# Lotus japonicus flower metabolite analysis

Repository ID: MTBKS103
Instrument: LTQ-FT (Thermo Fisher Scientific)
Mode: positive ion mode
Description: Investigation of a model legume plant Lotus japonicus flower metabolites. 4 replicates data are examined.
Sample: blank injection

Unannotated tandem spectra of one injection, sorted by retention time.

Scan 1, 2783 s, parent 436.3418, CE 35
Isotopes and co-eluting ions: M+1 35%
Ion m/z  I
149.074  3
278.980  2
390.928  100
392.082  3

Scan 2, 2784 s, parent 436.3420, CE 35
Ion m/z  I
149.093  3
278.947  3
390.955  100
392.097  4

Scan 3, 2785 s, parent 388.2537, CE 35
Ion m/z  I
371.183  100
372.297  12

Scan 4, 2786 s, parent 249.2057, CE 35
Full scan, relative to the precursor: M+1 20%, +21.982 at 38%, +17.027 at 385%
Ion m/z  I
101.101  7
114.999  34
173.054  100
174.122  8
175.035  7
230.990  4

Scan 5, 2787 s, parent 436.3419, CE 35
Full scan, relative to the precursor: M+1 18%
Ion m/z  I
149.168  2
390.942  100
392.119  3

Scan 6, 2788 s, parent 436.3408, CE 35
Ion m/z  I
149.087  3
278.897  2
390.399  8
391.011  100
392.075  6

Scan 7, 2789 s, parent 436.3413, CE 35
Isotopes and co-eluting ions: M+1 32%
Ion m/z  I
149.008  3
390.960  100
391.970  5

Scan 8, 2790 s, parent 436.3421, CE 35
Ion m/z  I
149.122  3
390.982  100
392.063  4

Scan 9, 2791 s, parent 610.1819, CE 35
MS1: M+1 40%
Ion m/z  I
221.187  5
251.037  2
267.127  23
268.076  5
281.032  10
284.883  4
355.081  100
356.201  25
370.904  4
591.348  2

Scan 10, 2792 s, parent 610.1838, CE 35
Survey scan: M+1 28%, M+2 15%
Ion m/z  I
221.122  7
251.028  2
267.037  26
268.077  5
281.039  13
284.959  4
355.052  100
356.099  29
371.001  4
576.984  3

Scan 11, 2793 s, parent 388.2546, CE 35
Ion m/z  I
371.167  100
372.277  12

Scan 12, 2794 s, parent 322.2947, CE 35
Ion m/z  I
149.087  26
191.045  16
209.017  11
249.109  24
249.841  8
252.801  11
260.968  13
265.083  18
270.334  8
274.996  43
275.895  18
277.093  100
278.111  16
279.042  18
280.061  70
281.007  76
282.019  36
285.255  26
294.857  8
303.193  37
304.156  37
305.142  79

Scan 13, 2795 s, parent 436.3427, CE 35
Ion m/z  I
149.111  2
278.974  2
390.972  100
392.062  4

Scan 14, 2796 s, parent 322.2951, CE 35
Ion m/z  I
149.171  21
155.899  13
191.042  13
217.225  16
246.220  9
263.123  12
263.928  8
266.230  13
269.269  9
275.150  37
276.156  32
277.088  100
278.132  12
278.922  8
279.997  79
280.874  50
281.892  17
287.132  11
292.257  8
303.086  29
304.198  12
304.941  39

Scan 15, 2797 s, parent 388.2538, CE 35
Ion m/z  I
371.156  100
372.151  13

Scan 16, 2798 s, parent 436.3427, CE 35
Ion m/z  I
149.086  3
390.946  100
392.137  4

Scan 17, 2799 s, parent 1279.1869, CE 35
Ion m/z  I
975.529  26
1007.320  11
1014.938  8
1056.694  23
1127.582  21
1144.336  42
1173.623  28
1210.683  13
1214.510  23
1218.645  6
1232.446  40
1250.937  100

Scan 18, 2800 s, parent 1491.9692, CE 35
Ion m/z  I
1372.419  100
1390.579  88
1444.634  96

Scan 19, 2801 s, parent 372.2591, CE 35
Ion m/z  I
133.131  3
327.154  100
328.208  13

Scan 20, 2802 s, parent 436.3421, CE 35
Ion m/z  I
149.054  3
390.920  100
391.954  4

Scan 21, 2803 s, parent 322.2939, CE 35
Ion m/z  I
133.070  8
149.124  19
156.205  12
217.253  6
239.151  7
249.229  33
255.082  6
263.314  19
265.220  7
275.064  36
276.218  39
277.135  100
279.856  57
280.937  53
282.132  50
286.896  31
297.739  18
299.706  6
300.728  7
303.169  36
304.099  42
305.099  30

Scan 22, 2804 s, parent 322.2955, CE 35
Ion m/z  I
148.936  26
156.176  14
209.080  19
220.880  12
249.154  41
250.265  11
263.137  12
264.250  12
274.983  37
275.918  35
277.150  100
279.934  73
280.975  57
281.904  40
286.135  12
287.209  37
298.220  12
303.159  52
304.299  17
305.080  63
314.276  13
315.947  11

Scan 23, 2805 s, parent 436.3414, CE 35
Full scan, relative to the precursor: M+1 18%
Ion m/z  I
149.022  3
278.910  2
390.939  100
392.035  5

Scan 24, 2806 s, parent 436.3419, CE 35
Ion m/z  I
149.127  4
390.959  100
391.972  4

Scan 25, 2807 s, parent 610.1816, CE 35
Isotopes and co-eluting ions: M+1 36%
Ion m/z  I
221.061  6
250.990  4
267.035  22
268.077  5
281.029  11
282.097  3
284.917  6
355.025  100
356.011  28
371.060  4
414.997  3
576.786  2
591.140  2

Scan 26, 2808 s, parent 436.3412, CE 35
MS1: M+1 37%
Ion m/z  I
149.102  4
390.971  100
392.055  4

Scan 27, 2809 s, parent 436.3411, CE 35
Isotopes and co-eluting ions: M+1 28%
Ion m/z  I
149.096  2
390.899  100
391.945  4

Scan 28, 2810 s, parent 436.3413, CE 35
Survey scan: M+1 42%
Ion m/z  I
149.048  3
279.126  2
390.379  7
390.999  100
391.919  5

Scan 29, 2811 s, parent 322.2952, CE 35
Ion m/z  I
149.146  11
156.115  19
208.934  8
247.183  7
249.017  31
261.017  8
263.198  9
268.235  8
274.980  30
276.134  29
277.074  100
279.880  55
281.106  80
282.159  53
287.213  12
292.922  7
293.949  10
297.740  9
298.828  10
303.015  40
304.229  54
305.207  22

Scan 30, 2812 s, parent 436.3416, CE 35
Ion m/z  I
149.096  3
390.933  100
392.005  5

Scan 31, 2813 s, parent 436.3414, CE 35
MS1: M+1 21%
Ion m/z  I
149.082  3
390.977  100
392.018  5

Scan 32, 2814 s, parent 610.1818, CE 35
Ion m/z  I
221.139  6
250.828  2
267.030  24
268.114  5
281.051  9
284.953  4
355.003  100
355.987  23
371.020  4
592.680  2

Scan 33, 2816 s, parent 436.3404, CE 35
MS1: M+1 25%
Ion m/z  I
149.140  4
279.010  2
390.389  10
390.990  100
391.948  5

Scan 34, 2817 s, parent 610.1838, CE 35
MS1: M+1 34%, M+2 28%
Ion m/z  I
221.073  7
251.073  3
266.972  25
268.034  5
281.157  12
284.928  5
355.042  100
356.161  30
370.950  5
414.976  3
591.208  2

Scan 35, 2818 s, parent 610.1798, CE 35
Ion m/z  I
221.119  6
267.058  20
268.087  5
281.033  11
282.159  2
285.043  5
355.019  100
356.013  25
370.957  5
415.116  3
591.265  2

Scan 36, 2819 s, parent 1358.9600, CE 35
Ion m/z  I
981.361  18
1042.656  18
1085.779  16
1152.631  10
1197.522  38
1219.967  12
1222.716  34
1223.678  33
1255.495  100
1270.366  19
1301.764  10
1311.498  16
1312.285  3
1321.509  35
1332.452  30

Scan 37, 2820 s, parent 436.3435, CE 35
Ion m/z  I
149.094  3
390.903  100
392.152  4

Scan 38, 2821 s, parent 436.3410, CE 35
Ion m/z  I
149.097  4
278.944  3
390.937  100
391.924  5

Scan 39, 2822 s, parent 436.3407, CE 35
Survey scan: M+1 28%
Ion m/z  I
149.029  3
390.933  100
391.949  3

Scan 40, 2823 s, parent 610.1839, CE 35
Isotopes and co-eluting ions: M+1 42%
Ion m/z  I
221.067  5
250.933  3
267.034  23
268.089  6
281.031  9
284.969  5
355.072  100
356.101  28
370.985  4
414.923  3
576.814  2

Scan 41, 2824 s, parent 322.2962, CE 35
Ion m/z  I
149.151  22
156.125  22
191.147  24
209.204  13
221.179  12
247.243  10
249.245  42
265.060  9
266.258  12
275.095  39
276.030  38
277.047  100
278.068  13
279.964  58
280.975  92
282.165  45
287.006  20
298.751  14
299.691  9
303.063  46
304.017  17
305.101  76

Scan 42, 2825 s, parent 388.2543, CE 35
Ion m/z  I
371.155  100
372.181  11

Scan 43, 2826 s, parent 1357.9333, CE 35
Ion m/z  I
881.995  26
1162.467  54
1237.881  22
1241.661  28
1290.331  46
1291.787  48
1300.063  94
1311.108  19
1318.079  95
1325.744  50
1356.004  100

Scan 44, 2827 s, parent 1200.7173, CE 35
Ion m/z  I
634.878  64
738.228  23
800.902  62
822.464  13
830.386  23
1032.271  13
1062.392  17
1097.619  32
1136.692  8
1140.684  24
1152.778  19
1153.568  47
1161.075  18
1165.270  33
1180.660  100

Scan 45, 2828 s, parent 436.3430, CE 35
Ion m/z  I
149.130  3
390.944  100
392.037  2

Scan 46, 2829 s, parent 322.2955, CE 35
Ion m/z  I
124.992  17
149.130  60
156.139  18
191.031  39
209.156  14
223.043  15
233.023  18
262.825  15
268.197  38
275.038  45
275.955  82
277.147  100
279.135  20
280.044  52
281.055  62
282.042  80
287.046  41
293.202  15
301.815  23
303.128  71
304.257  64
305.129  79

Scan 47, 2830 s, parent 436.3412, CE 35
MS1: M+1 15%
Ion m/z  I
148.972  4
390.997  100
392.090  4

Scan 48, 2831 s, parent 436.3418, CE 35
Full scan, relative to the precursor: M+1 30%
Ion m/z  I
149.055  3
279.079  2
390.969  100
392.067  6

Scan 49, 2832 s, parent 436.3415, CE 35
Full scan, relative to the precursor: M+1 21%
Ion m/z  I
149.020  3
390.353  9
390.996  100
392.000  3

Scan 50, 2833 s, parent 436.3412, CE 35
Ion m/z  I
149.126  3
279.052  2
390.955  100
392.069  3

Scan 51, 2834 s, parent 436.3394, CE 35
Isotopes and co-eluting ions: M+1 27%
Ion m/z  I
149.085  3
279.041  3
390.946  100
391.909  4

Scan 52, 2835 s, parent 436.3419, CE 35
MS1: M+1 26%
Ion m/z  I
149.127  3
390.398  11
391.001  100
392.074  5

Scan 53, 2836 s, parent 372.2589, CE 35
Ion m/z  I
133.165  3
327.154  100
328.201  13

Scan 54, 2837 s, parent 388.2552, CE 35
Ion m/z  I
371.195  100
372.301  14

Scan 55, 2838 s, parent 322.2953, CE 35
Ion m/z  I
175.180  7
193.223  15
209.154  8
219.046  6
221.198  12
238.956  8
249.192  18
260.932  6
263.128  7
275.076  22
276.081  36
277.085  100
278.077  9
280.078  59
281.024  43
282.187  50
285.137  18
287.000  24
294.038  13
303.136  44
304.141  20
305.261  44

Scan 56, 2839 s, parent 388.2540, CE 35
Ion m/z  I
371.205  100
372.218  13

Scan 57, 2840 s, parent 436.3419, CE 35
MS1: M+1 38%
Ion m/z  I
149.138  3
390.915  100
391.943  5

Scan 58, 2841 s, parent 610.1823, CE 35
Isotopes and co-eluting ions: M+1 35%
Ion m/z  I
221.174  5
251.041  2
266.986  21
268.034  5
281.049  10
282.155  2
284.967  5
355.035  100
356.109  29
370.934  5
414.996  2
576.903  3
591.162  2

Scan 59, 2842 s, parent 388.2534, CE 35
Ion m/z  I
371.149  100
372.221  14

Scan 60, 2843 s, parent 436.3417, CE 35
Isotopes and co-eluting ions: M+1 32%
Ion m/z  I
149.140  3
390.936  100
392.083  4

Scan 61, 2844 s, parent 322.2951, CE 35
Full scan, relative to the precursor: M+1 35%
Ion m/z  I
149.186  16
156.187  31
173.099  10
190.858  30
209.098  11
231.111  9
233.041  8
249.088  28
262.955  12
265.171  18
267.159  13
274.942  33
277.221  100
278.236  15
280.067  64
280.965  69
282.072  51
287.163  30
299.689  11
300.763  17
303.185  50
304.805  64

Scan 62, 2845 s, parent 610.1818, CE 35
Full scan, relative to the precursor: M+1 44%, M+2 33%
Ion m/z  I
221.079  6
267.016  20
268.121  5
281.085  13
282.163  3
284.904  5
355.054  100
356.060  30
370.961  5
415.040  3
591.288  2

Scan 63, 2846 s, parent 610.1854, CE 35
Ion m/z  I
221.102  5
251.031  3
267.120  20
268.161  5
281.061  11
282.121  2
284.838  4
355.063  100
356.116  23
370.898  5
415.011  2
